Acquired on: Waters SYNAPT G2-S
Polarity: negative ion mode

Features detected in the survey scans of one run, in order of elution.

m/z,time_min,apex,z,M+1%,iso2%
279.163,11.17,2.9e3,1,20,-
125.928,11.17,4.7e2,-,-,-
280.973,11.17,2.9e2,-,-,-
244.976,11.17,2.2e2,-,-,-
326.188,11.17,2.1e2,-,-,-
131.035,11.19,3.5e2,-,-,-
391.225,11.21,3.2e2,-,-,-
157.051,11.21,2.6e2,-,-,-
189.039,11.23,6.6e2,-,-,-
483.273,11.28,2.5e2,-,-,-
147.067,11.30,2.6e2,-,-,-
183.011,11.30,2.5e2,-,-,-
297.153,11.33,2.5e3,1,23,-
547.019,11.33,2.8e2,-,-,-
421.187,11.35,2.8e2,-,-,-
836.585,11.38,6.3e2,-,-,-
422.983,11.38,2.9e2,-,-,-
391.222,11.38,2.5e2,-,-,-
283.985,11.39,2.1e2,-,-,-
397.333,11.41,8.2e2,-,-,-
204.981,11.43,3.3e2,-,-,-
200.985,11.43,2.8e2,-,-,-
381.173,11.45,2.6e2,-,-,-
198.945,11.45,2.4e2,-,-,-
384.191,11.46,2.1e2,-,-,-
397.226,11.48,3.4e3,1,24,-
836.573,11.48,4.4e2,-,-,-
353.143,11.48,3.5e2,-,-,-
320.935,11.48,3.1e2,-,-,-
321.174,11.50,3.2e3,1,26,6
465.213,11.50,2.6e2,-,-,-
323.189,11.51,7.5e2,-,-,-
423.216,11.51,3.1e2,-,-,-
571.288,11.51,2.3e2,-,-,-
353.138,11.51,2.3e2,-,-,-
489.212,11.53,4.7e2,-,-,-
411.221,11.53,4.6e2,-,-,-
389.161,11.53,2.2e2,-,-,-
361.166,11.56,1.1e3,-,-,-
489.217,11.56,4.3e2,-,-,-
